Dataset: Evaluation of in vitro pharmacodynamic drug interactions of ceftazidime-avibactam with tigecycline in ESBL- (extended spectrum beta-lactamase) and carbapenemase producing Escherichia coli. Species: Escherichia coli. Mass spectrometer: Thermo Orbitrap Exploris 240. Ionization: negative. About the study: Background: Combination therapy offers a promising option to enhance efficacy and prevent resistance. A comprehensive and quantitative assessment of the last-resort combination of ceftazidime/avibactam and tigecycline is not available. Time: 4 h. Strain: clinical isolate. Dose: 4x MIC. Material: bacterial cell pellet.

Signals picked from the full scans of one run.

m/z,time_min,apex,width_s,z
179.038,5.64,1.1e5,6,-
137.126,5.64,9.7e4,10,-
73.030,5.65,5.5e5,3,-
235.082,5.65,3.0e5,14,-
343.166,5.66,1.5e5,9,-
357.207,5.66,1.2e5,8,-
295.094,5.67,1.7e5,12,1
272.969,5.67,1.2e5,14,-
313.172,5.67,1.2e5,9,-
392.156,5.67,8.6e4,10,-
139.109,5.67,7.4e4,8,-
219.108,5.68,8.8e5,14,1
279.116,5.68,2.9e5,12,1
270.972,5.68,1.1e5,15,-
136.101,5.69,7.0e5,12,-
297.198,5.69,2.4e5,9,-
136.108,5.69,1.2e5,11,1
301.111,5.69,7.1e4,12,-
134.866,5.73,1.6e5,31,-
136.863,5.73,1.5e5,14,-
179.038,5.73,1.0e5,23,-
61.018,5.74,2.1e6,3,-
61.018,5.78,2.1e6,3,-
197.852,5.79,8.1e5,12,1
195.855,5.79,6.5e5,32,-
73.030,5.79,4.9e5,3,-
176.826,5.79,7.9e4,9,-
201.848,5.80,1.4e5,31,-
170.092,5.81,7.5e5,4,-
83.025,5.81,3.8e5,58,-
106.041,5.81,3.7e5,2,-
201.026,5.82,1.9e6,16,-
170.833,5.82,1.6e6,3,1
168.836,5.82,1.1e6,6,-
174.829,5.82,3.2e5,11,-
174.827,5.82,1.4e5,8,1
73.030,5.85,5.0e5,7,-
136.863,5.85,1.3e5,4,-
61.018,5.87,2.0e6,3,-
143.992,5.87,7.4e4,24,-
130.088,5.88,4.8e5,8,-
203.023,5.88,2.7e5,100,-
236.971,5.88,8.6e4,76,-
61.018,5.89,2.1e6,2,-
269.055,5.89,1.4e6,8,1
233.078,5.89,4.9e5,8,1
89.024,5.89,3.2e5,82,-
143.046,5.90,1.4e5,8,-
235.974,5.91,3.8e5,96,-
187.010,5.91,1.1e5,97,-
61.987,5.91,7.6e4,12,-
61.018,5.92,2.1e6,2,-
180.924,5.92,1.8e5,19,-
61.988,5.92,1.3e5,5,1
182.922,5.92,7.4e4,20,-
61.018,5.94,2.1e6,3,-
176.093,5.94,4.4e5,7,-
132.868,5.95,5.8e5,12,-
102.056,5.95,7.3e4,16,-
217.003,5.96,1.3e6,83,1
134.865,5.96,3.0e5,32,-
234.976,5.96,2.1e5,86,-
201.026,5.97,2.1e6,24,1
154.058,5.97,3.7e5,11,-
240.970,5.97,3.1e5,84,-
227.104,5.97,7.5e4,8,-
89.024,5.98,3.8e5,15,-
202.026,5.98,2.3e5,91,1
61.018,6.01,1.9e6,2,-
242.967,6.01,1.9e5,73,-
136.863,6.01,1.5e5,13,-
106.041,6.03,1.9e5,3,-
283.029,6.04,1.0e5,25,-
187.109,6.04,7.3e4,11,-
156.991,6.06,5.6e5,44,-
61.018,6.07,2.0e6,3,-
154.058,6.07,7.9e5,6,-
73.030,6.08,4.8e5,4,-
174.829,6.08,4.7e5,3,-
176.826,6.08,1.6e5,3,-
78.919,6.09,1.5e5,3,-
202.988,6.09,7.7e4,82,-
80.917,6.10,2.6e5,3,-
218.778,6.12,7.4e5,6,1
241.802,6.12,6.3e5,6,-
243.800,6.12,5.1e5,7,1
239.805,6.12,4.2e5,6,-
212.786,6.13,1.4e6,6,-
73.030,6.13,5.1e5,15,-
256.735,6.13,4.8e5,5,-
287.750,6.13,1.5e5,4,-
285.752,6.13,1.4e5,4,-
244.965,6.13,1.2e5,76,-
182.811,6.13,8.0e4,9,-
289.748,6.13,7.3e4,4,-
258.733,6.14,1.2e6,5,1
262.728,6.14,8.1e5,4,1
224.763,6.14,4.2e5,6,-
220.767,6.14,2.4e5,6,-
304.681,6.14,2.3e5,4,-
306.678,6.14,1.7e5,4,-
302.683,6.14,1.5e5,4,-
169.850,6.14,1.5e5,6,-
165.895,6.14,1.3e5,6,-
226.761,6.14,1.1e5,6,-
167.852,6.14,1.0e5,6,-
308.676,6.14,9.2e4,4,-
178.816,6.15,7.4e5,9,-
222.765,6.15,5.0e5,6,-
80.917,6.15,4.9e5,5,-
176.818,6.15,4.8e5,10,-
377.822,6.15,7.8e4,4,-
78.919,6.16,4.3e5,6,-
163.897,6.16,1.1e5,7,-
364.088,6.16,7.7e4,8,-
331.874,6.17,1.5e5,6,-
337.867,6.17,9.6e4,6,-
61.018,6.18,2.1e6,4,-
148.044,6.18,4.3e5,4,-
180.813,6.18,2.5e5,9,-
333.872,6.18,2.5e5,6,1
179.038,6.18,1.0e5,7,-
601.153,6.19,8.5e4,4,1
345.081,6.21,2.7e5,7,1
459.132,6.21,6.9e4,7,-
132.868,6.23,5.1e5,3,-
105.051,6.24,9.0e4,11,-
148.044,6.25,7.5e5,4,1
153.054,6.25,4.4e5,10,-
291.099,6.25,9.0e4,6,-
289.922,6.26,1.1e6,9,1
287.925,6.26,8.2e5,10,-
252.035,6.26,2.3e5,14,-
176.826,6.26,1.8e5,11,-
153.061,6.26,1.6e5,10,1
212.016,6.26,1.6e5,15,-
356.172,6.26,1.6e5,12,1
217.120,6.26,1.3e5,9,-
235.954,6.26,1.1e5,15,-
283.908,6.26,1.1e5,9,-
328.023,6.26,9.7e4,8,-
313.931,6.26,7.1e4,13,1
325.091,6.26,7.0e4,7,-
132.868,6.27,6.5e5,2,-
236.061,6.27,6.3e5,15,-
239.035,6.27,5.2e5,12,-
331.105,6.27,3.4e5,9,-
347.079,6.27,1.8e5,8,-
136.863,6.27,1.7e5,13,-
162.940,6.27,9.9e4,17,-
391.114,6.27,8.1e4,9,1
281.911,6.27,7.4e4,9,-
293.917,6.28,2.0e5,9,-
312.047,6.28,1.5e5,14,-
278.001,6.28,1.1e5,10,-
346.027,6.28,1.1e5,11,-
407.092,6.28,9.0e4,8,-
134.865,6.29,3.5e5,7,-
172.832,6.29,3.1e5,19,-
296.069,6.29,2.0e5,14,-
255.009,6.29,8.4e4,11,-
218.104,6.30,8.9e5,6,1
154.054,6.30,8.5e4,2,-
179.038,6.31,1.0e5,18,-
89.024,6.32,1.4e6,8,-
281.099,6.32,3.0e5,6,1
154.060,6.32,1.5e5,3,-
176.826,6.33,2.4e5,4,-
89.024,6.36,1.3e6,2,1
201.026,6.37,1.9e6,26,-
156.991,6.37,5.7e5,9,-
123.902,6.38,1.8e5,92,-
61.989,6.40,1.2e5,3,-
89.024,6.41,1.2e6,15,-
201.848,6.43,2.4e5,22,-
136.863,6.43,1.3e5,19,-
195.855,6.44,1.2e6,21,-
137.105,6.44,8.5e5,4,-
176.826,6.45,4.0e5,23,-
174.827,6.45,3.6e5,33,-
197.852,6.47,1.4e6,15,1
61.018,6.48,2.0e6,6,-
73.030,6.48,5.1e5,9,-
156.991,6.49,5.7e5,22,-
83.025,6.49,3.0e5,9,-
121.089,6.49,2.3e5,14,-
134.865,6.50,2.4e5,3,-
213.125,6.50,1.0e5,14,1
174.829,6.52,1.1e6,29,-
175.828,6.52,9.6e4,25,-
328.045,6.53,2.2e5,4,1
187.109,6.53,7.2e4,6,1
137.105,6.56,6.6e5,3,-
73.030,6.58,5.4e5,4,-
61.018,6.61,2.0e6,4,-
137.105,6.61,6.2e5,12,-
73.030,6.61,5.5e5,3,-
121.089,6.61,3.4e5,7,-
154.058,6.62,6.6e5,6,-
61.018,6.63,2.0e6,2,-
